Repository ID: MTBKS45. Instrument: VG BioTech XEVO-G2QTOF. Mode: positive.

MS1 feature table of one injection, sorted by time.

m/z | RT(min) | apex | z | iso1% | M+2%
141.983 | 9.89 | 3.2e2 | - | - | -
110.519 | 9.89 | 2.7e2 | - | - | -
131.533 | 9.89 | 4.9e2 | - | - | -
201.978 | 9.89 | 2.7e2 | - | - | -
186.955 | 9.90 | 5.2e2 | - | - | -
223.989 | 9.90 | 5.1e2 | - | - | -
182.963 | 9.90 | 4.5e2 | - | - | -
141.957 | 9.91 | 4.5e2 | - | - | -
182.982 | 9.91 | 5.0e2 | - | - | -
195.994 | 9.91 | 3.0e2 | - | - | -
182.960 | 9.92 | 3.8e2 | - | - | -
182.987 | 9.92 | 5.0e2 | - | - | -
141.959 | 9.92 | 4.3e2 | - | - | -
109.521 | 9.93 | 3.0e2 | - | - | -
223.990 | 9.94 | 4.3e2 | 1 | 21 | -
195.993 | 9.94 | 3.8e2 | - | - | -
186.957 | 9.94 | 5.7e2 | - | - | -
182.963 | 9.94 | 3.8e2 | - | - | -
186.979 | 9.95 | 3.5e2 | - | - | -
223.987 | 9.95 | 4.4e2 | - | - | -
140.993 | 9.95 | 3.3e2 | - | - | -
143.960 | 9.96 | 2.8e2 | - | - | -
140.996 | 9.97 | 3.0e2 | - | - | -
110.520 | 9.97 | 3.0e2 | - | - | -
195.997 | 9.98 | 3.5e2 | - | - | -
126.971 | 9.98 | 2.7e2 | - | - | -
182.961 | 9.98 | 4.9e2 | - | - | -
223.987 | 9.98 | 3.6e2 | - | - | -
186.956 | 9.99 | 5.3e2 | - | - | -
112.520 | 9.99 | 4.5e2 | - | - | -
195.992 | 9.99 | 4.1e2 | - | - | -
141.958 | 9.99 | 3.8e2 | - | - | -
100.510 | 10.00 | 3.0e2 | - | - | -
154.966 | 10.00 | 2.8e2 | - | - | -
182.985 | 10.00 | 4.4e2 | - | - | -
149.985 | 10.02 | 3.3e2 | - | - | -
141.958 | 10.03 | 4.6e2 | - | - | -
171.147 | 10.03 | 2.8e2 | - | - | -
186.955 | 10.04 | 5.9e2 | - | - | -
195.996 | 10.04 | 4.6e2 | - | - | -
100.509 | 10.05 | 3.3e2 | - | - | -
110.520 | 10.05 | 3.0e2 | - | - | -
154.991 | 10.05 | 2.7e2 | - | - | -
143.960 | 10.05 | 3.6e2 | - | - | -
195.993 | 10.06 | 4.0e2 | - | - | -
182.983 | 10.06 | 3.3e2 | - | - | -
112.518 | 10.06 | 6.0e2 | 1 | 11 | -
186.981 | 10.07 | 5.4e2 | - | - | -
223.987 | 10.08 | 4.3e2 | - | - | -
140.996 | 10.08 | 4.5e2 | - | - | -
186.956 | 10.09 | 4.8e2 | - | - | -
140.993 | 10.10 | 3.6e2 | - | - | -
131.533 | 10.10 | 3.0e2 | - | - | -
182.985 | 10.11 | 4.9e2 | - | - | -
156.989 | 10.11 | 2.8e2 | - | - | -
195.995 | 10.11 | 3.8e2 | - | - | -
171.150 | 10.12 | 2.7e2 | - | - | -
131.535 | 10.12 | 3.9e2 | - | - | -
149.988 | 10.12 | 3.1e2 | - | - | -
335.277 | 10.13 | 4.0e2 | - | - | -
182.987 | 10.13 | 3.7e2 | - | - | -
186.982 | 10.13 | 5.7e2 | - | - | -
149.986 | 10.13 | 2.7e2 | - | - | -
154.966 | 10.14 | 3.2e2 | - | - | -
182.985 | 10.14 | 4.2e2 | - | - | -
130.965 | 10.15 | 4.1e2 | - | - | -
154.989 | 10.15 | 3.0e2 | - | - | -
131.532 | 10.15 | 3.0e2 | - | - | -
156.991 | 10.15 | 3.2e2 | - | - | -
110.521 | 10.16 | 2.8e2 | - | - | -
141.983 | 10.16 | 4.1e2 | - | - | -
141.962 | 10.16 | 3.2e2 | - | - | -
154.968 | 10.16 | 3.1e2 | - | - | -
182.986 | 10.16 | 5.7e2 | - | - | -
112.520 | 10.17 | 3.8e2 | - | - | -
131.535 | 10.17 | 3.1e2 | - | - | -
195.997 | 10.18 | 3.8e2 | - | - | -
130.010 | 10.18 | 2.7e2 | - | - | -
141.962 | 10.19 | 2.8e2 | - | - | -
140.995 | 10.20 | 3.2e2 | - | - | -
195.993 | 10.20 | 4.6e2 | - | - | -
131.536 | 10.20 | 2.9e2 | - | - | -
182.985 | 10.20 | 5.8e2 | - | - | -
182.965 | 10.23 | 6.0e2 | - | - | -
149.988 | 10.23 | 3.1e2 | - | - | -
657.220 | 10.23 | 4.4e2 | - | - | -
290.234 | 10.23 | 3.7e2 | - | - | -
130.055 | 10.24 | 2.9e2 | - | - | -
112.520 | 10.24 | 4.9e2 | - | - | -
186.959 | 10.24 | 4.1e2 | - | - | -
110.522 | 10.24 | 3.6e2 | - | - | -
300.075 | 10.24 | 3.4e2 | - | - | -
673.215 | 10.24 | 3.2e2 | 1 | 32 | 44
265.201 | 10.24 | 4.1e2 | - | - | -
143.961 | 10.24 | 3.1e2 | - | - | -
178.991 | 10.25 | 2.8e2 | - | - | -
290.232 | 10.25 | 2.8e2 | - | - | -
182.965 | 10.25 | 6.3e2 | - | - | -
203.127 | 10.25 | 3.0e2 | - | - | -
195.992 | 10.26 | 4.3e2 | - | - | -
